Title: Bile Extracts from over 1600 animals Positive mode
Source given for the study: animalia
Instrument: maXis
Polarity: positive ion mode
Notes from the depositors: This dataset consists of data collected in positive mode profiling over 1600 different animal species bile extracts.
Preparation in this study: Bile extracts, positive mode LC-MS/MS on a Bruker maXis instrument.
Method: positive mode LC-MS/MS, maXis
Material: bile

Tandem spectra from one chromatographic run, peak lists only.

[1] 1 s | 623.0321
#Mass, abundance
393.9691, 25.0
413.9781, 16.4
415.9727, 15.3
455.9864, 20.8
475.9926, 24.2
477.9901, 43.4
540.0061, 100.0
541.0092, 14.4
558.0155, 33.2
623.0320, 83.7

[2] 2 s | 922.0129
#Mass, abundance
302.9478, 1.0
421.2246, 1.7
565.9672, 1.3
677.9689, 1.5
789.9222, 1.7
789.9881, 3.4
790.9937, 2.0
922.0140, 100.0

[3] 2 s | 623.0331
#Mass, abundance
331.9522, 14.7
393.9724, 26.7
413.9751, 14.5
415.9708, 17.4
455.9895, 20.6
475.9957, 26.3
477.9881, 38.4
540.0067, 100.0
558.0162, 38.6
623.0320, 88.6

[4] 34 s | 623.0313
#Mass, abundance
393.9699, 25.1
413.9776, 14.5
415.9682, 12.3
455.9863, 20.7
475.9914, 24.8
477.9897, 40.0
540.0056, 100.0
541.0091, 11.5
558.0157, 31.6
623.0314, 88.9

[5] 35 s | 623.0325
#Mass, abundance
393.9689, 23.8
413.9761, 17.5
415.9704, 15.6
455.9868, 20.8
475.9932, 24.5
477.9893, 42.3
540.0067, 100.0
541.0076, 13.9
558.0146, 38.2
623.0314, 98.3

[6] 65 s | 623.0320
#Mass, abundance
331.9543, 13.7
393.9696, 27.6
413.9780, 16.6
415.9722, 15.1
455.9882, 20.0
475.9932, 25.4
477.9879, 39.1
540.0048, 100.0
558.0177, 31.9
623.0323, 92.6

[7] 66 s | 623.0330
#Mass, abundance
393.9702, 22.7
413.9766, 17.4
415.9723, 13.9
455.9857, 20.9
475.9909, 25.9
477.9916, 40.1
540.0071, 100.0
541.0099, 14.0
558.0190, 40.0
623.0326, 90.0

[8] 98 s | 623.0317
#Mass, abundance
331.9541, 14.7
393.9707, 22.7
413.9775, 15.7
415.9729, 14.9
455.9845, 21.5
475.9926, 26.6
477.9889, 38.6
540.0057, 100.0
558.0186, 32.3
623.0311, 81.2

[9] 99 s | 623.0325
#Mass, abundance
331.9514, 14.2
393.9709, 21.5
413.9765, 14.8
415.9679, 14.2
455.9894, 18.4
475.9933, 23.8
477.9885, 40.2
540.0071, 100.0
558.0180, 29.6
623.0308, 82.8

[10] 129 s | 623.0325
#Mass, abundance
331.9543, 13.8
393.9709, 23.9
413.9791, 14.6
415.9700, 13.8
455.9883, 23.0
475.9898, 21.4
477.9895, 44.6
540.0061, 100.0
558.0153, 33.1
623.0314, 90.9

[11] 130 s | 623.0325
#Mass, abundance
393.9692, 20.7
413.9751, 14.8
415.9736, 14.0
455.9856, 17.2
475.9948, 25.3
477.9889, 40.6
540.0059, 100.0
541.0115, 13.6
558.0139, 34.0
623.0331, 88.8

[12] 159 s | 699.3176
#Mass, abundance
146.9814, 16.0
221.0510, 7.5
301.0798, 5.1
321.1031, 4.2
321.1457, 22.0
421.1305, 5.2
421.2311, 100.0
422.2239, 20.5
423.2386, 6.7

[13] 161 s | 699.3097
#Mass, abundance
146.9820, 5.1
203.0395, 4.9
221.0497, 4.8
301.0733, 8.8
321.1411, 22.5
421.0867, 4.7
421.1528, 5.0
421.2315, 100.0
422.1838, 5.0
422.2422, 20.6

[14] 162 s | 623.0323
#Mass, abundance
331.9530, 12.6
393.9702, 20.9
413.9748, 17.1
415.9743, 14.6
455.9870, 18.7
475.9934, 20.6
477.9895, 39.4
540.0072, 100.0
558.0154, 33.4
623.0319, 86.7

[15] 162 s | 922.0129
#Mass, abundance
300.9785, 1.1
301.0683, 10.9
302.0682, 3.1
303.0730, 1.1
417.4948, 1.1
545.9572, 1.2
677.9778, 1.2
754.2100, 1.8
790.0055, 2.1
922.0128, 100.0

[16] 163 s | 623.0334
#Mass, abundance
393.9702, 21.8
413.9748, 16.1
415.9713, 16.8
455.9862, 22.1
475.9918, 25.1
477.9874, 43.4
540.0034, 100.0
541.0067, 14.8
558.0175, 34.2
623.0314, 85.3

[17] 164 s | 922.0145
#Mass, abundance
301.0695, 11.4
302.0799, 1.6
302.1215, 1.1
413.8996, 1.7
565.9556, 1.6
643.9788, 1.6
677.9860, 1.8
724.9888, 1.1
789.9949, 3.8
922.0197, 100.0

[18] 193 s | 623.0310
#Mass, abundance
393.9703, 23.8
413.9790, 15.8
415.9719, 16.0
455.9861, 20.0
475.9950, 22.6
477.9894, 43.4
540.0054, 100.0
541.0093, 13.4
558.0165, 34.5
623.0309, 81.2

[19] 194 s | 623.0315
#Mass, abundance
331.9518, 13.5
393.9671, 22.8
413.9770, 16.9
455.9855, 19.5
475.9934, 22.5
477.9854, 36.2
540.0065, 100.0
541.0112, 13.4
558.0164, 31.3
623.0319, 86.1

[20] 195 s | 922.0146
#Mass, abundance
210.8406, 1.2
241.0683, 1.7
359.2138, 1.1
371.9438, 1.3
421.2296, 1.1
587.1221, 1.1
789.9451, 2.4
789.9979, 3.6
844.2316, 1.1
922.0128, 100.0

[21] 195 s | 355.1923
#Mass, abundance
152.0689, 46.6
166.0812, 5.2
184.1595, 6.2
194.0202, 6.1
194.0796, 100.0
195.0889, 10.2
212.0926, 12.2

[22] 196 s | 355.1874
#Mass, abundance
152.0686, 54.6
153.0598, 5.1
153.0780, 6.4
166.0902, 9.4
183.1019, 5.6
184.1543, 7.7
194.0802, 100.0
195.0829, 23.1
212.0896, 16.0
213.0912, 5.4

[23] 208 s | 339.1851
#Mass, abundance
136.0761, 62.6
138.0940, 13.9
164.0705, 100.0
165.0721, 18.6
166.0902, 10.7
194.0766, 9.2
196.0993, 11.4
216.9658, 12.4
218.1169, 7.2
289.1513, 12.0

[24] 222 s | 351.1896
#Mass, abundance
136.0759, 25.5
148.0739, 80.8
149.0834, 17.0
164.0711, 21.3
166.0887, 100.0
194.0805, 58.8
231.1457, 43.1
232.1549, 16.9
259.1383, 17.5
273.1619, 20.2

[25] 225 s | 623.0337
#Mass, abundance
331.9524, 12.2
393.9715, 24.0
413.9779, 16.0
415.9709, 15.9
455.9877, 21.8
475.9940, 27.6
477.9885, 39.2
540.0064, 100.0
558.0193, 32.9
623.0317, 84.6

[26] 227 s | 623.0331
#Mass, abundance
393.9702, 23.1
413.9745, 14.9
415.9743, 15.6
455.9871, 22.1
475.9939, 24.7
477.9889, 43.9
540.0049, 99.8
541.0104, 13.1
558.0178, 33.2
623.0311, 100.0

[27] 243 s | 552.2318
#Mass, abundance
148.0015, 17.6
184.0731, 31.6
375.2390, 20.3
427.2460, 24.5
500.2223, 23.7
518.2146, 46.7
519.2256, 18.8
536.2336, 92.6
537.2379, 32.4
552.2325, 100.0

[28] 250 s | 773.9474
#Mass, abundance
337.2515, 15.4
462.2655, 100.0
463.2689, 29.9
464.2668, 8.6
480.2757, 42.6
481.2798, 12.7
482.2787, 4.0
498.2861, 28.2
499.2895, 8.7
516.2969, 11.0

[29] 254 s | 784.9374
#Mass, abundance
337.2514, 15.8
462.2664, 92.8
463.2681, 27.2
480.2785, 36.7
498.2857, 20.3
502.2571, 9.9
520.2723, 22.9
538.2792, 100.0
539.2844, 30.1
540.2838, 8.8

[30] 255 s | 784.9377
#Mass, abundance
337.2511, 18.5
462.2663, 94.6
463.2691, 33.6
480.2770, 41.6
481.2826, 11.7
498.2819, 19.3
520.2681, 20.9
538.2809, 100.0
539.2848, 31.5
540.2829, 10.3

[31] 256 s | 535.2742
#Mass, abundance
148.0044, 20.1
337.2510, 39.1
395.2538, 13.3
413.2614, 13.1
462.2654, 100.0
463.2693, 30.6
484.2478, 21.2
500.2141, 13.4
502.2607, 17.1
520.2719, 13.8

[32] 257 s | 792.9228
#Mass, abundance
337.2525, 21.5
462.2673, 100.0
463.2697, 31.2
464.2728, 8.7
480.2773, 31.5
481.2782, 7.8
498.2871, 16.5
500.2155, 8.6
538.2814, 24.8
554.2488, 6.9

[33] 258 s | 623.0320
#Mass, abundance
331.9541, 13.2
393.9695, 23.9
413.9762, 14.1
415.9700, 16.3
455.9871, 20.6
475.9946, 23.3
477.9885, 41.0
540.0059, 100.0
558.0164, 33.9
623.0318, 92.5

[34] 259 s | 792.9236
#Mass, abundance
337.2522, 19.4
462.2682, 100.0
463.2679, 37.4
464.2704, 10.5
480.2785, 41.3
498.2808, 13.3
500.2153, 12.6
538.2791, 35.7
539.2865, 9.4
560.2607, 9.5

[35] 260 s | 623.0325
#Mass, abundance
393.9698, 26.1
413.9767, 16.5
415.9749, 17.1
455.9877, 20.7
475.9941, 22.5
477.9903, 39.9
540.0062, 100.0
541.0126, 14.0
558.0190, 32.3
623.0329, 89.3

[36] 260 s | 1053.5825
#Mass, abundance
462.2657, 18.0
480.2763, 21.4
498.2897, 21.3
516.2964, 11.6
520.2698, 10.1
538.2798, 100.0
539.2843, 30.8
540.2878, 10.0
1031.6024, 7.8
1053.5834, 14.9

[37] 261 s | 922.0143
#Mass, abundance
337.2501, 10.5
338.2481, 6.3
462.2644, 37.1
463.2650, 10.0
480.2289, 4.4
480.2776, 15.7
498.2899, 5.9
517.3161, 3.3
554.2404, 4.2
922.0123, 100.0

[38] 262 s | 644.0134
#Mass, abundance
213.1664, 5.0
379.2861, 5.5
397.3017, 9.1
415.3098, 5.0
462.2610, 5.8
554.2464, 100.0
555.2563, 16.9
556.2355, 8.1
572.2516, 14.9
644.0170, 9.8

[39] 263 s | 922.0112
#Mass, abundance
337.2546, 6.0
338.2555, 3.3
462.2672, 28.0
463.2698, 8.4
480.2253, 3.8
480.2506, 4.4
554.2411, 3.7
560.2667, 4.6
789.9969, 4.3
922.0157, 100.0

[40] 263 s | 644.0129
#Mass, abundance
325.2531, 8.1
341.2473, 13.0
379.2997, 24.0
397.3108, 18.5
415.3209, 8.1
536.2327, 8.3
554.2482, 100.0
555.2505, 41.3
556.2451, 11.2
572.2579, 23.0

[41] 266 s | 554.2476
#Mass, abundance
147.9970, 3.3
184.0726, 51.3
197.0818, 5.8
484.2534, 2.8
500.2072, 4.0
502.2623, 2.8
518.2213, 4.2
536.2335, 18.8
537.2320, 3.9
554.2454, 100.0

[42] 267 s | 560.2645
#Mass, abundance
241.1674, 3.2
319.2465, 3.4
337.2495, 4.3
506.2317, 5.2
524.2172, 6.5
524.2563, 7.1
554.2455, 4.2
555.2590, 3.6
558.2402, 5.9
560.2651, 100.0

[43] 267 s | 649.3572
#Mass, abundance
398.3130, 4.4
473.3264, 100.0
474.3259, 29.4
475.3256, 12.4
554.2423, 20.2
555.1886, 4.5
555.2476, 13.9
556.2408, 7.6
649.3641, 18.3

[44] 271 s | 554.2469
#Mass, abundance
104.1056, 17.7
124.9984, 4.6
148.0004, 4.3
184.0721, 100.0
185.0778, 6.8
258.1122, 5.3
536.2271, 9.8
552.3245, 5.9
554.2473, 55.9

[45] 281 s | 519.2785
#Mass, abundance
126.0213, 13.0
148.0040, 57.7
201.1643, 18.8
208.0636, 11.5
339.2664, 15.6
464.2817, 76.1
465.2857, 27.4
486.2642, 100.0
502.2256, 34.9
504.2708, 19.3

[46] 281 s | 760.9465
#Mass, abundance
464.2799, 100.0
465.2850, 29.5
466.2855, 9.4
482.2940, 17.2
486.2644, 20.5
487.2663, 6.2
504.2757, 21.9
505.2780, 7.1
522.2869, 48.8
523.2919, 15.8

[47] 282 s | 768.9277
#Mass, abundance
464.2802, 100.0
465.2876, 25.0
466.2789, 7.2
482.2952, 10.0
486.2625, 8.5
502.2289, 7.2
504.2716, 12.1
522.2267, 6.0
522.2860, 25.3
523.2808, 7.5

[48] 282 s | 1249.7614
#Mass, abundance
464.2817, 100.0
465.2836, 31.5
482.2909, 82.6
483.3000, 28.4
500.3008, 43.3
501.3117, 16.7
999.6076, 43.3
1000.6054, 28.5
1001.5609, 8.0
1001.6125, 15.9

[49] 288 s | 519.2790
#Mass, abundance
126.0221, 13.4
148.0033, 51.3
339.2658, 24.5
383.2945, 13.6
397.2683, 27.8
464.2801, 100.0
465.2848, 32.8
486.2638, 78.3
502.2306, 19.6
504.2743, 38.0

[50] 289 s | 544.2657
#Mass, abundance
147.1121, 2.4
242.0012, 2.5
244.0227, 3.0
508.2494, 5.2
518.2025, 4.1
526.2042, 3.9
526.2556, 14.2
527.2685, 2.7
538.2439, 4.2
544.2681, 100.0

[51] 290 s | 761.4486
#Mass, abundance
464.2795, 100.0
465.2788, 29.2
466.2825, 16.2
482.2940, 17.1
500.2999, 15.8
504.2803, 20.1
505.2653, 16.3
522.2034, 13.3
522.2844, 65.4
523.2808, 31.1

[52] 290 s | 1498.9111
#Mass, abundance
464.2637, 22.9
482.2858, 18.3
500.3003, 100.0
501.3081, 34.5
503.3105, 11.6
522.2836, 12.7
999.5288, 17.4
999.5839, 61.0
1000.6087, 35.0
1001.5869, 18.5

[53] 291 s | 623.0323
#Mass, abundance
331.9546, 12.8
393.9705, 24.4
413.9732, 14.7
415.9710, 12.8
455.9851, 22.3
475.9925, 22.9
477.9892, 37.3
540.0042, 100.0
558.0187, 34.5
623.0314, 92.6

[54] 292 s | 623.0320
#Mass, abundance
331.9533, 11.8
393.9702, 21.5
413.9749, 17.0
415.9745, 12.2
455.9889, 20.7
475.9948, 25.5
477.9898, 44.2
540.0050, 100.0
558.0179, 36.8
623.0317, 97.0

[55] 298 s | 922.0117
#Mass, abundance
337.2390, 5.9
337.2615, 6.0
355.2645, 8.0
462.2145, 7.8
462.2657, 18.8
464.2841, 6.8
480.2725, 7.3
511.2094, 6.0
789.9838, 4.8
922.0179, 100.0

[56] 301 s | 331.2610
#Mass, abundance
107.0849, 23.1
121.1025, 47.3
147.1160, 22.1
149.1298, 36.6
161.1294, 33.1
163.1502, 21.9
255.2101, 26.3
257.2231, 100.0
258.2263, 21.0
331.2614, 20.5

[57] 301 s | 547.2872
#Mass, abundance
181.0128, 13.0
199.0214, 100.0
217.0365, 12.7
381.3001, 25.2
389.2534, 11.7
511.3038, 11.1
512.3107, 13.0
538.2498, 10.0
544.2584, 32.1
547.2820, 34.4

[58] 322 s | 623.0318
#Mass, abundance
331.9549, 11.2
393.9693, 18.9
413.9811, 15.2
415.9731, 15.6
455.9863, 15.6
475.9939, 22.5
477.9918, 37.3
540.0055, 100.0
558.0200, 33.9
623.0331, 92.2

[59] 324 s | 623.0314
#Mass, abundance
393.9658, 19.5
413.9764, 17.1
415.9700, 12.4
455.9832, 18.5
475.9883, 20.6
477.9881, 38.6
540.0074, 94.0
541.0106, 12.2
558.0161, 30.8
623.0321, 100.0

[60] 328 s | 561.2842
#Mass, abundance
142.9386, 44.4
144.9324, 1.8
184.0722, 3.2
365.3195, 4.6
441.2954, 2.1
441.3303, 4.3
442.3334, 2.5
459.3445, 2.7
561.2831, 100.0

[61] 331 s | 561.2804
#Mass, abundance
135.1159, 3.6
141.0148, 4.7
142.9384, 55.8
184.0707, 5.5
255.2022, 3.1
257.2314, 3.1
365.3222, 4.3
441.3257, 7.1
442.3104, 3.1
561.2824, 100.0

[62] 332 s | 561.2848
#Mass, abundance
104.1084, 9.6
141.0188, 5.6
142.9372, 68.9
184.0699, 8.7
253.1941, 6.1
441.3207, 7.0
442.3201, 8.8
459.3467, 6.2
505.2361, 7.0
561.2849, 100.0

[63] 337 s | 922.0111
#Mass, abundance
184.0477, 4.1
184.0757, 11.8
231.0511, 2.8
421.2477, 2.9
499.2831, 2.9
516.3197, 2.9
644.0187, 2.8
677.9910, 3.2
790.0120, 3.1
922.0116, 100.0

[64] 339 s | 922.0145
#Mass, abundance
184.0712, 13.9
185.0832, 4.3
337.2804, 6.0
503.2498, 5.9
504.2995, 12.9
505.3178, 5.9
542.3403, 4.4
790.0083, 4.5
791.0082, 5.0
922.0172, 100.0

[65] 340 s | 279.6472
#Mass, abundance
104.1052, 8.6
112.9935, 7.9
124.9973, 14.0
149.0062, 8.0
181.0206, 16.1
184.0722, 100.0
185.0768, 11.0
198.9676, 7.0
216.9760, 23.7
240.0999, 61.0

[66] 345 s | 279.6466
#Mass, abundance
104.1066, 26.1
124.9994, 8.5
131.0016, 7.9
149.0114, 13.5
167.0233, 8.7
184.0734, 100.0
190.9612, 11.4
216.9802, 25.0
228.9792, 20.4
240.1002, 9.3

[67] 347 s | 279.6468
#Mass, abundance
104.1066, 36.0
112.9868, 8.9
149.0108, 11.6
167.0194, 14.2
184.0728, 100.0
190.9640, 9.5
198.9675, 6.3
216.9791, 25.0
228.9787, 11.8
240.0949, 10.1

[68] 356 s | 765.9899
#Mass, abundance
104.1061, 44.0
184.0718, 10.6
421.2285, 4.2
459.2462, 45.9
460.2539, 11.7
496.3403, 8.0
518.3215, 100.0
519.3255, 32.7
520.3210, 4.6

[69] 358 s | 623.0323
#Mass, abundance
331.9510, 11.8
393.9689, 18.0
413.9776, 13.9
415.9702, 13.3
455.9854, 17.2
475.9902, 27.7
477.9893, 47.5
540.0056, 96.1
558.0173, 35.5
623.0308, 100.0

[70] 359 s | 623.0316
#Mass, abundance
331.9500, 13.9
393.9676, 22.9
413.9763, 18.2
415.9752, 16.4
455.9878, 21.8
475.9987, 20.9
477.9880, 54.1
540.0066, 99.8
558.0180, 40.4
623.0325, 100.0

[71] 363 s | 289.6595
#Mass, abundance
181.0263, 22.1
184.0721, 53.9
214.9382, 34.8
237.9951, 15.6
240.1003, 31.5
252.9628, 14.9
256.0034, 100.0
270.9690, 22.1
274.0184, 36.9
282.0219, 13.0

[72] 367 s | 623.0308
#Mass, abundance
184.0725, 55.3
393.9663, 22.3
413.9715, 20.2
415.9713, 16.7
455.9846, 20.8
475.9932, 23.7
477.9883, 33.5
540.0054, 96.9
558.0142, 34.9
623.0321, 100.0

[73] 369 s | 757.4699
#Mass, abundance
184.0734, 0.6
361.2350, 0.7
757.4704, 100.0

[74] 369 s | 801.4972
#Mass, abundance
184.0710, 0.5
801.4972, 100.0

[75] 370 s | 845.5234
#Mass, abundance
133.0843, 0.5
177.1142, 0.5
184.0730, 2.6
278.2173, 0.8
713.4523, 0.7
845.5237, 100.0

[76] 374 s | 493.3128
#Mass, abundance
104.1066, 9.5
124.9985, 4.1
171.0586, 2.5
184.0731, 63.1
493.3130, 100.0

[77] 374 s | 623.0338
#Mass, abundance
184.0740, 15.0
393.9686, 26.3
413.9757, 16.1
415.9731, 13.2
455.9894, 16.8
475.9918, 20.0
477.9877, 37.5
540.0076, 100.0
558.0208, 29.5
623.0335, 98.4

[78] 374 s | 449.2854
#Mass, abundance
127.0339, 3.4
149.0117, 2.4
184.0752, 14.9
185.0804, 2.0
188.0710, 4.8
199.0927, 2.6
201.1380, 2.0
337.1676, 3.7
373.1671, 2.1
449.2861, 100.0

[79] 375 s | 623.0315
#Mass, abundance
184.0727, 84.0
393.9660, 18.7
413.9778, 17.2
415.9713, 14.7
455.9887, 26.0
475.9909, 17.9
477.9862, 38.6
540.0072, 99.1
558.0186, 36.5
623.0304, 100.0

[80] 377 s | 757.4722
#Mass, abundance
146.9819, 2.4
149.0828, 1.4
184.0721, 26.9
185.0728, 2.1
413.2852, 1.4
421.2316, 5.7
422.2345, 2.0
445.3064, 1.4
465.3590, 1.4
757.4755, 100.0

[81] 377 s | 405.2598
#Mass, abundance
109.0924, 2.1
109.1092, 2.0
179.1233, 2.1
184.0740, 22.3
185.1333, 2.7
246.1132, 2.0
290.2101, 2.4
293.1224, 3.6
347.0450, 2.1
405.2618, 100.0

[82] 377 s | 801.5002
#Mass, abundance
164.9293, 4.4
184.0729, 55.7
361.2352, 4.6
405.2647, 4.3
619.3825, 4.2
619.4650, 4.3
620.4575, 4.4
743.4644, 4.4
744.4421, 3.6
801.5003, 100.0

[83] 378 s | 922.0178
#Mass, abundance
104.1036, 7.8
146.9826, 4.3
184.0361, 4.3
184.0745, 38.0
292.1122, 4.2
301.1519, 7.7
421.2359, 4.1
518.2785, 4.0
518.3091, 4.5
922.0183, 100.0

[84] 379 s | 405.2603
#Mass, abundance
134.1108, 3.8
171.0555, 4.6
184.0719, 24.5
185.0823, 4.7
290.2189, 5.0
291.2033, 3.8
293.1405, 7.0
295.0981, 3.4
299.0638, 4.0
405.2563, 100.0

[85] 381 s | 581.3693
#Mass, abundance
245.0782, 4.8
301.1393, 100.0
302.1418, 18.4
581.3674, 16.8

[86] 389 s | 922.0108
#Mass, abundance
104.1099, 7.7
184.0201, 4.2
184.0728, 23.3
301.1363, 27.6
302.1268, 4.2
421.2422, 4.3
518.3182, 6.6
546.3505, 5.0
677.9588, 3.8
922.0178, 100.0

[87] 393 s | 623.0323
#Mass, abundance
331.9535, 15.8
393.9725, 24.7
413.9766, 16.5
455.9894, 17.6
475.9940, 21.4
477.9880, 36.3
540.0076, 100.0
541.0115, 15.0
558.0201, 33.4
623.0317, 81.6

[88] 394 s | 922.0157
#Mass, abundance
104.1030, 4.9
134.9998, 5.8
184.0410, 6.1
184.0742, 39.2
301.1388, 37.8
302.1493, 6.0
303.2271, 4.4
382.9906, 4.6
790.0259, 4.9
922.0127, 100.0

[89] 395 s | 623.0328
#Mass, abundance
289.9425, 15.1
393.9706, 32.9
413.9799, 19.4
415.9659, 15.8
455.9861, 25.4
475.9945, 24.7
477.9867, 48.7
540.0070, 100.0
558.0179, 37.6
623.0316, 78.7

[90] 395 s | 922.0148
#Mass, abundance
104.1107, 6.1
184.0708, 35.4
185.0682, 10.7
301.0448, 7.1
301.1401, 46.9
302.1360, 9.4
421.2263, 6.2
559.2019, 6.4
701.0989, 6.0
922.0252, 100.0

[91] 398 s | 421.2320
#Mass, abundance
141.0812, 11.9
146.9828, 67.5
184.0723, 41.1
203.0459, 30.6
221.0059, 7.2
221.0511, 50.2
321.1413, 91.4
322.1445, 13.5
419.2726, 13.0
421.2285, 100.0

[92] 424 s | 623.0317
#Mass, abundance
351.9587, 14.9
393.9680, 24.6
413.9767, 17.1
415.9636, 15.3
455.9848, 20.0
475.9926, 20.2
477.9879, 34.4
540.0058, 100.0
558.0134, 32.2
623.0319, 87.6

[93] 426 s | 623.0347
#Mass, abundance
289.9453, 13.1
393.9716, 19.2
413.9760, 16.9
415.9726, 14.4
455.9863, 19.4
475.9978, 22.2
477.9890, 43.5
540.0054, 100.0
558.0174, 34.1
623.0330, 86.4

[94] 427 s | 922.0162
#Mass, abundance
120.0813, 6.3
138.0165, 7.7
146.9834, 5.9
184.0700, 43.9
276.0919, 6.0
301.1442, 13.0
312.7450, 6.5
789.9858, 9.0
791.0088, 6.3
922.0042, 100.0

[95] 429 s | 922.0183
#Mass, abundance
124.9997, 6.0
184.0740, 33.5
206.0571, 7.0
250.9049, 7.3
299.2199, 6.1
301.1430, 6.6
337.2681, 16.6
421.2428, 8.0
681.2902, 6.3
922.0157, 100.0

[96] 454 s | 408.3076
#Mass, abundance
124.9996, 13.4
135.0074, 5.1
150.0884, 14.0
178.1188, 4.4
184.0716, 100.0
185.0770, 10.6
250.1726, 19.6
264.2690, 31.7
265.2675, 7.8
266.1743, 7.0

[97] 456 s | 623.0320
#Mass, abundance
331.9514, 13.5
393.9694, 19.5
415.9671, 13.5
455.9858, 21.6
475.9937, 17.4
477.9904, 30.8
539.9231, 14.4
540.0004, 100.0
558.0142, 28.0
623.0298, 91.1

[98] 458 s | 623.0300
#Mass, abundance
331.9520, 16.8
393.9697, 26.1
413.9695, 15.4
455.9853, 17.0
476.0009, 24.9
477.9904, 38.5
540.0046, 100.0
541.0095, 13.4
558.0186, 27.3
623.0355, 93.0

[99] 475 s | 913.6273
#Mass, abundance
135.0024, 3.1
146.9795, 4.3
174.0229, 3.0
184.0750, 15.5
226.9535, 6.2
231.0341, 2.7
262.2136, 3.0
282.9500, 3.4
283.0244, 6.8
913.6287, 100.0

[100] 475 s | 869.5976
#Mass, abundance
146.9827, 1.6
184.0756, 10.7
277.9661, 1.7
605.5073, 1.8
628.4872, 1.6
750.4132, 1.9
810.5484, 1.7
810.6103, 3.0
812.5106, 2.1
869.6017, 100.0
